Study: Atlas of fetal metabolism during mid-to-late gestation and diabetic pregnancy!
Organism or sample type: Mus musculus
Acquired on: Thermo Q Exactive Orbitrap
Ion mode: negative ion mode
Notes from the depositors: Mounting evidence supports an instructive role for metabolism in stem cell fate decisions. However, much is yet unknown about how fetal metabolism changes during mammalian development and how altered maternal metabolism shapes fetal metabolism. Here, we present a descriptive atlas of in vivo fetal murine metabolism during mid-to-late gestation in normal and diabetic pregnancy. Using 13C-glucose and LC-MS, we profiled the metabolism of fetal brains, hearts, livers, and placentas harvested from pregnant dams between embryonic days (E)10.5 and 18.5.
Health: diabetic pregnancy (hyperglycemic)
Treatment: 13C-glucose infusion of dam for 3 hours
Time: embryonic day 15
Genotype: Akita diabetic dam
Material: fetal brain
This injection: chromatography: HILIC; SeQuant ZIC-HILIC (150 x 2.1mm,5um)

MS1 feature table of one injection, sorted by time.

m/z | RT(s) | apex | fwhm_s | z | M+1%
326.082 | 748 | 7.1e4 | 17 | 1 | 24
342.032 | 748 | 7.0e4 | 29 | - | -
490.124 | 748 | 6.9e4 | 23 | - | -
306.064 | 748 | 6.7e4 | 20 | - | -
362.030 | 748 | 5.3e4 | 26 | - | -
129.028 | 748 | 5.3e4 | 17 | - | -
852.217 | 748 | 4.9e4 | 17 | - | -
346.058 | 748 | 4.8e4 | 23 | - | -
73.680 | 748 | 4.6e4 | 13 | - | -
761.089 | 748 | 4.4e4 | 17 | - | -
86.023 | 748 | 4.2e4 | 17 | - | -
107.521 | 748 | 4.1e4 | 17 | - | -
213.063 | 748 | 3.8e4 | 20 | - | -
182.947 | 748 | 3.8e4 | 60 | - | -
526.094 | 748 | 3.4e4 | 29 | - | -
223.087 | 748 | 3.2e4 | 33 | - | -
874.199 | 748 | 3.2e4 | 20 | - | -
362.017 | 748 | 3.0e4 | 20 | - | -
986.185 | 748 | 2.8e4 | 13 | - | -
71.237 | 748 | 2.7e4 | 13 | - | -
75.513 | 748 | 2.6e4 | 20 | - | -
138.033 | 748 | 2.6e4 | 17 | - | -
89.041 | 748 | 2.3e4 | 374 | - | -
258.061 | 748 | 2.2e4 | 13 | - | -
170.081 | 748 | 2.1e4 | 473 | - | -
441.968 | 748 | 2.0e4 | 29 | - | -
533.172 | 748 | 1.9e4 | 13 | - | -
236.173 | 748 | 1.8e4 | 52 | - | -
132.966 | 748 | 1.8e4 | 205 | - | -
504.000 | 748 | 1.7e4 | 20 | - | -
171.076 | 748 | 1.4e4 | 135 | - | -
110.023 | 751 | 2.7e5 | 17 | 1 | 6
320.217 | 751 | 2.5e5 | 13 | - | -
319.995 | 751 | 1.9e5 | 20 | - | -
502.012 | 751 | 1.4e5 | 26 | 1 | 20
94.992 | 751 | 1.4e5 | 13 | - | -
182.955 | 751 | 1.3e5 | 294 | - | -
320.006 | 751 | 1.2e5 | 16 | - | -
531.149 | 751 | 9.7e4 | 26 | 1 | 31
196.060 | 751 | 9.2e4 | 20 | - | -
320.138 | 751 | 8.7e4 | 17 | - | -
358.008 | 751 | 7.4e4 | 29 | - | -
398.038 | 751 | 6.3e4 | 20 | - | -
665.089 | 751 | 6.3e4 | 20 | 1 | 27
302.108 | 751 | 6.0e4 | 23 | - | -
501.016 | 751 | 5.1e4 | 23 | - | -
184.986 | 751 | 4.4e4 | 51 | - | -
184.952 | 751 | 4.0e4 | 159 | - | -
687.071 | 751 | 3.3e4 | 23 | - | -
159.473 | 751 | 2.9e4 | 13 | - | -
307.067 | 751 | 2.9e4 | 20 | - | -
161.533 | 751 | 2.6e4 | 17 | - | -
172.024 | 751 | 1.8e4 | 23 | - | -
205.159 | 751 | 1.8e4 | 313 | - | -
441.997 | 751 | 1.7e4 | 17 | - | -
126.055 | 751 | 1.6e4 | 70 | - | -
152.070 | 751 | 1.5e4 | 36 | - | -
269.248 | 751 | 1.5e4 | 73 | - | -
182.988 | 754 | 1.2e5 | 20 | - | -
358.017 | 754 | 1.1e5 | 33 | 1 | 16
707.077 | 754 | 7.0e4 | 29 | - | -
701.062 | 754 | 6.4e4 | 26 | - | -
440.007 | 754 | 5.9e4 | 29 | - | -
553.131 | 754 | 5.4e4 | 29 | - | -
723.045 | 754 | 4.0e4 | 29 | - | -
535.994 | 754 | 3.1e4 | 26 | - | -
783.069 | 754 | 2.9e4 | 20 | - | -
441.023 | 754 | 1.8e4 | 23 | - | -
201.087 | 754 | 1.5e4 | 16 | - | -
463.977 | 754 | 1.4e4 | 26 | - | -
182.936 | 758 | 1.4e5 | 67 | - | -
462.003 | 758 | 6.3e4 | 33 | - | -
306.166 | 758 | 5.3e4 | 26 | - | -
380.000 | 758 | 4.5e4 | 36 | - | -
557.976 | 758 | 3.0e4 | 16 | - | -
244.166 | 758 | 3.0e4 | 23 | - | -
729.057 | 758 | 2.8e4 | 16 | - | -
461.988 | 758 | 2.5e4 | 29 | - | -
523.993 | 758 | 2.5e4 | 30 | - | -
379.989 | 758 | 2.3e4 | 26 | - | -
365.014 | 758 | 2.2e4 | 33 | - | -
579.989 | 758 | 2.0e4 | 20 | - | -
478.004 | 758 | 1.6e4 | 20 | - | -
386.007 | 761 | 7.6e4 | 19 | - | -
184.934 | 761 | 4.2e4 | 33 | - | -
446.017 | 761 | 3.3e4 | 29 | - | -
483.985 | 761 | 2.5e4 | 16 | - | -
291.055 | 761 | 2.3e4 | 16 | - | -
184.988 | 764 | 4.1e4 | 80 | - | -
251.061 | 764 | 1.8e4 | 19 | - | -
401.982 | 764 | 1.6e4 | 26 | - | -
270.888 | 764 | 1.6e4 | 19 | - | -
195.905 | 767 | 2.3e5 | 39 | 1 | 7
272.883 | 767 | 2.3e5 | 39 | - | -
182.990 | 767 | 1.2e5 | 90 | - | -
183.028 | 767 | 1.2e5 | 19 | - | -
192.910 | 767 | 7.5e4 | 36 | - | -
273.883 | 767 | 5.0e4 | 36 | - | -
336.898 | 767 | 3.8e4 | 165 | - | -
516.155 | 767 | 3.7e4 | 13 | - | -
494.173 | 767 | 3.2e4 | 16 | - | -
350.859 | 767 | 2.9e4 | 22 | - | -
112.936 | 767 | 2.7e4 | 23 | - | -
274.880 | 767 | 2.0e4 | 36 | - | -
538.137 | 767 | 1.9e4 | 13 | - | -
287.038 | 767 | 1.6e4 | 16 | - | -
319.063 | 771 | 1.2e5 | 19 | - | -
117.927 | 771 | 1.2e5 | 77 | 1 | 9
114.933 | 771 | 5.8e4 | 46 | - | -
196.902 | 771 | 5.4e4 | 46 | - | -
290.893 | 771 | 4.0e4 | 39 | - | -
94.969 | 771 | 2.1e4 | 56 | - | -
195.050 | 771 | 1.8e4 | 91 | - | -
241.085 | 771 | 1.7e4 | 13 | - | -
341.191 | 774 | 4.1e4 | 23 | - | -
170.100 | 774 | 2.0e4 | 273 | - | -
188.092 | 774 | 1.6e4 | 200 | - | -
183.029 | 777 | 1.1e5 | 60 | - | -
154.061 | 777 | 4.3e4 | 63 | - | -
315.044 | 777 | 3.5e4 | 33 | - | -
253.076 | 777 | 2.6e4 | 27 | - | -
173.128 | 777 | 2.5e4 | 30 | - | -
156.077 | 777 | 2.5e4 | 30 | - | -
295.042 | 777 | 2.2e4 | 27 | - | -
293.175 | 777 | 1.9e4 | 427 | - | -
407.048 | 777 | 1.8e4 | 27 | - | -
445.191 | 777 | 1.5e4 | 13 | - | -
373.065 | 777 | 1.4e4 | 20 | - | -
131.081 | 780 | 2.5e5 | 26 | 1 | 5
369.197 | 780 | 1.4e5 | 20 | 1 | 17
235.078 | 780 | 1.3e5 | 30 | 1 | 8
279.068 | 780 | 8.9e4 | 30 | - | -
347.215 | 780 | 8.3e4 | 20 | 1 | 14
301.050 | 780 | 8.2e4 | 33 | - | -
293.063 | 780 | 7.6e4 | 30 | - | -
178.059 | 780 | 6.9e4 | 30 | - | -
257.086 | 780 | 6.0e4 | 30 | - | -
384.191 | 780 | 5.5e4 | 30 | 1 | 18
271.081 | 780 | 5.2e4 | 30 | - | -
174.101 | 780 | 5.0e4 | 30 | - | -
391.179 | 780 | 4.9e4 | 23 | - | -
229.061 | 780 | 4.8e4 | 30 | - | -
211.059 | 780 | 3.8e4 | 26 | - | -
362.147 | 780 | 3.4e4 | 27 | - | -
184.952 | 780 | 3.3e4 | 80 | - | -
174.961 | 780 | 2.5e4 | 142 | - | -
381.202 | 780 | 2.0e4 | 389 | - | -
155.946 | 780 | 1.9e4 | 190 | - | -
485.025 | 780 | 1.9e4 | 30 | - | -
251.052 | 780 | 1.8e4 | 23 | - | -
317.023 | 780 | 1.7e4 | 27 | - | -
337.026 | 780 | 1.7e4 | 27 | - | -
475.161 | 780 | 1.7e4 | 20 | - | -
251.094 | 780 | 1.5e4 | 27 | - | -
213.083 | 784 | 4.1e4 | 30 | - | -
343.062 | 784 | 3.7e4 | 81 | - | -
295.033 | 784 | 3.4e4 | 30 | - | -
238.108 | 784 | 2.6e4 | 555 | - | -
335.025 | 784 | 2.4e4 | 27 | - | -
233.102 | 784 | 2.1e4 | 375 | - | -
233.923 | 787 | 3.4e4 | 131 | - | -
182.979 | 787 | 3.3e4 | 17 | - | -
319.048 | 787 | 1.8e4 | 27 | - | -
185.024 | 787 | 1.7e4 | 17 | - | -
341.042 | 787 | 1.7e4 | 27 | - | -
182.898 | 790 | 1.3e5 | 30 | - | -
182.937 | 790 | 1.2e5 | 44 | - | -
184.894 | 790 | 4.2e4 | 30 | - | -
317.873 | 790 | 2.5e4 | 20 | - | -
234.921 | 790 | 2.1e4 | 68 | - | -
173.080 | 790 | 1.9e4 | 43 | - | -
232.924 | 794 | 2.1e5 | 148 | - | -
154.946 | 794 | 2.0e5 | 211 | - | -
173.956 | 794 | 1.6e5 | 179 | - | -
174.954 | 794 | 1.1e5 | 169 | - | -
182.997 | 794 | 3.9e4 | 93 | - | -
182.928 | 794 | 2.5e4 | 30 | - | -
240.870 | 794 | 1.6e4 | 81 | - | -
310.901 | 797 | 3.7e4 | 113 | - | -
292.891 | 797 | 2.1e4 | 110 | - | -
158.943 | 800 | 5.0e4 | 314 | - | -
124.006 | 800 | 4.0e4 | 123 | - | -
308.057 | 804 | 2.6e4 | 193 | - | -
320.895 | 804 | 2.2e4 | 183 | - | -
449.104 | 807 | 2.1e5 | 20 | 1 | 24
182.935 | 807 | 1.2e5 | 14 | - | -
182.988 | 807 | 7.9e4 | 24 | - | -
224.048 | 807 | 4.3e4 | 24 | 1 | 24
471.086 | 807 | 3.9e4 | 20 | - | -
194.939 | 807 | 3.5e4 | 284 | - | -
493.068 | 807 | 1.6e4 | 17 | - | -
94.992 | 811 | 2.2e5 | 59 | - | -
220.935 | 811 | 3.3e4 | 307 | - | -
182.979 | 811 | 3.3e4 | 80 | - | -
184.937 | 811 | 1.6e4 | 132 | - | -
209.101 | 814 | 7.6e4 | 27 | - | -
198.953 | 814 | 6.3e4 | 283 | - | -
298.913 | 814 | 4.7e4 | 280 | - | -
118.950 | 814 | 4.5e4 | 245 | - | -
276.932 | 814 | 4.1e4 | 169 | - | -
192.918 | 814 | 1.9e4 | 243 | - | -
197.957 | 814 | 1.9e4 | 220 | - | -
315.065 | 814 | 1.7e4 | 24 | - | -
307.079 | 814 | 1.7e4 | 54 | - | -
293.084 | 814 | 1.4e4 | 27 | - | -
183.000 | 817 | 2.5e4 | 24 | - | -
249.094 | 817 | 2.4e4 | 27 | - | -
196.928 | 817 | 2.0e4 | 190 | - | -
286.012 | 817 | 1.8e4 | 149 | - | -
358.879 | 817 | 1.5e4 | 187 | - | -
182.927 | 821 | 1.7e4 | 31 | - | -
183.030 | 827 | 1.3e5 | 21 | - | -
174.946 | 827 | 4.6e4 | 155 | - | -
184.895 | 827 | 2.5e4 | 31 | - | -
358.849 | 827 | 1.8e4 | 21 | - | -
95.004 | 827 | 1.6e4 | 25 | - | -
276.847 | 827 | 1.5e4 | 25 | - | -
94.955 | 827 | 1.4e4 | 27 | - | -
260.873 | 831 | 1.9e5 | 24 | - | -
170.996 | 831 | 1.3e5 | 300 | - | -
118.941 | 831 | 1.0e5 | 28 | - | -
411.089 | 831 | 3.6e4 | 151 | - | -
378.842 | 831 | 2.5e4 | 28 | - | -
471.960 | 831 | 1.5e4 | 28 | - | -
282.855 | 835 | 6.4e4 | 24 | - | -
358.837 | 835 | 2.9e4 | 42 | - | -
322.847 | 835 | 1.9e4 | 28 | - | -
184.893 | 838 | 3.3e4 | 35 | - | -
297.916 | 838 | 1.5e4 | 242 | - | -
325.183 | 842 | 2.6e4 | 467 | - | -
182.896 | 845 | 1.0e5 | 32 | - | -
206.046 | 845 | 7.8e4 | 317 | - | -
184.952 | 845 | 3.3e4 | 94 | - | -
139.006 | 845 | 2.1e4 | 273 | - | -
152.926 | 845 | 1.6e4 | 252 | - | -
183.027 | 849 | 8.1e4 | 32 | - | -
184.985 | 849 | 3.2e4 | 32 | - | -
208.934 | 849 | 3.0e4 | 179 | - | -
137.026 | 849 | 1.7e4 | 276 | - | -
183.000 | 849 | 1.6e4 | 49 | - | -
158.924 | 852 | 1.6e5 | 28 | - | -
340.839 | 852 | 1.4e5 | 25 | - | -
182.987 | 852 | 1.0e5 | 28 | - | -
184.931 | 852 | 3.5e4 | 28 | - | -
178.914 | 852 | 2.7e4 | 21 | - | -
484.878 | 852 | 2.3e4 | 109 | - | -
320.861 | 852 | 1.5e4 | 18 | - | -
362.821 | 856 | 4.9e4 | 25 | - | -
182.983 | 856 | 2.4e4 | 59 | - | -
388.891 | 856 | 2.2e4 | 122 | - | -
384.803 | 856 | 2.0e4 | 21 | - | -
94.969 | 860 | 2.2e4 | 43 | - | -
140.964 | 870 | 7.7e4 | 311 | - | -
182.994 | 870 | 5.5e4 | 46 | - | -
184.970 | 870 | 1.8e4 | 35 | - | -
297.152 | 870 | 1.7e4 | 321 | - | -
158.975 | 870 | 1.4e4 | 291 | - | -
183.027 | 874 | 1.0e5 | 14 | - | -
182.930 | 874 | 5.6e4 | 101 | - | -
185.028 | 881 | 3.6e4 | 81 | - | -
198.908 | 884 | 2.0e4 | 21 | - | -
420.805 | 884 | 1.7e4 | 28 | - | -
398.823 | 888 | 8.8e4 | 24 | - | -
182.946 | 888 | 3.5e4 | 42 | - | -
184.951 | 888 | 3.1e4 | 67 | - | -
209.892 | 888 | 2.0e4 | 21 | - | -
76.969 | 891 | 1.0e5 | 35 | - | -
182.935 | 895 | 1.2e5 | 35 | - | -
184.933 | 895 | 4.1e4 | 85 | - | -
94.969 | 895 | 2.3e4 | 46 | - | -
183.027 | 898 | 6.9e4 | 32 | - | -
182.898 | 902 | 1.1e5 | 66 | - | -
182.980 | 902 | 4.0e4 | 28 | - | -
408.900 | 902 | 2.2e4 | 210 | - | -
280.904 | 902 | 1.6e4 | 297 | - | -
75.007 | 905 | 2.6e5 | 63 | - | -
406.901 | 905 | 1.9e5 | 230 | - | -
184.894 | 905 | 3.8e4 | 129 | - | -
156.954 | 905 | 1.7e4 | 295 | - | -
235.953 | 909 | 1.1e5 | 171 | - | -
76.969 | 912 | 1.0e5 | 31 | - | -
184.951 | 912 | 3.4e4 | 49 | - | -
313.930 | 912 | 2.8e4 | 161 | - | -
95.004 | 916 | 2.4e4 | 38 | - | -
330.921 | 923 | 2.8e4 | 196 | - | -
250.036 | 926 | 6.9e4 | 321 | - | -
185.026 | 926 | 4.2e4 | 66 | - | -
407.901 | 926 | 4.0e4 | 227 | - | -
122.966 | 940 | 2.1e5 | 217 | - | -
182.938 | 943 | 9.8e4 | 35 | - | -
184.891 | 943 | 2.2e4 | 38 | - | -
95.004 | 943 | 2.2e4 | 31 | - | -
498.826 | 943 | 1.9e4 | 220 | - | -
136.948 | 943 | 1.5e4 | 252 | - | -
184.989 | 947 | 3.7e4 | 42 | - | -
184.935 | 951 | 3.0e4 | 45 | - | -
183.028 | 954 | 1.3e5 | 104 | - | -
430.872 | 954 | 1.8e4 | 233 | - | -
172.916 | 957 | 1.6e4 | 277 | - | -
94.969 | 961 | 2.1e4 | 66 | - | -
392.862 | 968 | 5.8e4 | 223 | 1 | 23
74.992 | 968 | 4.4e4 | 447 | - | -
315.885 | 971 | 2.5e4 | 215 | - | -
182.955 | 975 | 1.1e5 | 147 | - | -
184.952 | 975 | 3.3e4 | 156 | - | -
182.927 | 975 | 2.1e4 | 45 | - | -
268.071 | 975 | 1.6e4 | 240 | - | -
76.969 | 978 | 9.7e4 | 73 | - | -
232.936 | 978 | 1.8e4 | 174 | - | -
183.026 | 982 | 5.3e4 | 28 | - | -
94.954 | 982 | 2.1e4 | 101 | - | -
330.859 | 982 | 1.5e4 | 164 | - | -
173.969 | 982 | 1.5e4 | 216 | - | -
328.924 | 985 | 2.5e5 | 237 | 1 | 18
276.926 | 985 | 1.8e4 | 139 | - | -
148.961 | 985 | 1.5e4 | 281 | - | -
152.982 | 985 | 1.5e4 | 160 | - | -
182.990 | 989 | 1.3e5 | 80 | - | -
254.918 | 992 | 1.8e5 | 230 | - | -
182.987 | 992 | 8.5e4 | 52 | - | -
252.943 | 992 | 2.7e4 | 181 | - | -
198.948 | 992 | 1.9e4 | 209 | - | -
182.935 | 996 | 1.3e5 | 83 | - | -
182.956 | 996 | 1.1e5 | 143 | - | -
182.993 | 996 | 6.3e4 | 66 | - | -
184.932 | 996 | 4.1e4 | 83 | - | -
184.892 | 996 | 3.7e4 | 83 | - | -
94.969 | 996 | 2.2e4 | 18 | - | -
270.892 | 996 | 1.6e4 | 195 | - | -
372.914 | 996 | 1.5e4 | 227 | - | -
172.969 | 999 | 2.6e5 | 233 | - | -
314.885 | 999 | 1.4e5 | 241 | - | -
156.942 | 999 | 1.3e5 | 308 | - | -
251.946 | 999 | 3.3e4 | 188 | - | -
154.971 | 999 | 3.2e4 | 149 | - | -
388.853 | 999 | 1.6e4 | 202 | - | -
154.958 | 1003 | 6.3e4 | 230 | - | -
182.945 | 1003 | 3.7e4 | 25 | - | -
182.979 | 1003 | 3.5e4 | 63 | - | -
292.916 | 1003 | 1.8e4 | 149 | - | -
316.882 | 1003 | 1.7e4 | 192 | - | -
354.903 | 1003 | 1.6e4 | 185 | - | -
254.931 | 1006 | 1.5e4 | 181 | - | -
414.844 | 1010 | 4.9e4 | 206 | - | -
255.918 | 1010 | 2.0e4 | 205 | - | -
372.875 | 1010 | 1.8e4 | 185 | - | -
232.949 | 1010 | 1.8e4 | 153 | - | -
95.003 | 1013 | 2.1e4 | 59 | - | -
138.981 | 1013 | 1.7e4 | 211 | - | -
394.859 | 1017 | 1.9e4 | 170 | - | -
370.852 | 1017 | 1.6e4 | 191 | - | -
156.907 | 1027 | 4.7e4 | 48 | 1 | 21
176.941 | 1027 | 2.4e4 | 305 | - | -
160.909 | 1027 | 2.0e4 | 42 | - | -
234.932 | 1027 | 1.7e4 | 285 | - | -
272.018 | 1031 | 2.5e4 | 308 | - | -
76.969 | 1034 | 1.1e5 | 358 | - | -
75.007 | 1037 | 2.4e5 | 104 | 1 | 4
182.896 | 1037 | 1.2e5 | 77 | - | -
180.957 | 1037 | 6.4e4 | 291 | - | -
336.867 | 1037 | 4.6e4 | 233 | - | -
184.988 | 1037 | 4.1e4 | 24 | - | -
114.950 | 1037 | 2.2e4 | 284 | - | -
436.825 | 1037 | 2.0e4 | 233 | - | -
105.934 | 1041 | 2.8e4 | 70 | - | -
123.945 | 1041 | 2.5e4 | 63 | - | -
256.915 | 1044 | 1.5e4 | 198 | - | -
182.987 | 1048 | 9.4e4 | 24 | - | -
288.895 | 1048 | 2.4e4 | 240 | - | -
354.878 | 1051 | 8.3e4 | 216 | - | -
376.860 | 1051 | 6.3e4 | 79 | 1 | 18
106.040 | 1051 | 2.1e4 | 24 | - | -
143.914 | 1051 | 1.7e4 | 159 | - | -
194.951 | 1055 | 1.1e5 | 216 | - | -
294.911 | 1055 | 4.9e4 | 138 | - | -
290.029 | 1055 | 3.6e4 | 298 | - | -
276.901 | 1055 | 3.1e4 | 100 | - | -
460.842 | 1055 | 2.7e4 | 45 | - | -
246.929 | 1058 | 6.4e4 | 97 | - | -
222.914 | 1061 | 1.0e5 | 288 | - | -
234.944 | 1061 | 4.6e4 | 68 | - | -
224.915 | 1061 | 3.8e4 | 68 | - | -
288.886 | 1061 | 2.5e4 | 65 | - | -
94.969 | 1061 | 1.9e4 | 61 | - | -
520.808 | 1065 | 2.3e4 | 121 | - | -
343.870 | 1065 | 1.8e4 | 27 | - | -
118.008 | 1065 | 1.8e4 | 250 | - | -
342.872 | 1068 | 3.1e4 | 48 | - | -
306.897 | 1068 | 2.7e4 | 96 | - | -
316.892 | 1068 | 2.4e4 | 48 | - | -
382.864 | 1068 | 1.8e4 | 34 | - | -
442.830 | 1068 | 1.5e4 | 41 | - | -
548.794 | 1068 | 1.4e4 | 34 | - | -
328.878 | 1072 | 5.7e4 | 51 | - | -
312.010 | 1072 | 5.5e4 | 62 | - | -
377.982 | 1072 | 4.0e4 | 58 | - | -
262.907 | 1072 | 3.8e4 | 65 | - | -
312.901 | 1072 | 3.7e4 | 48 | - | -
300.916 | 1072 | 3.6e4 | 38 | - | -
426.854 | 1072 | 3.0e4 | 34 | - | -
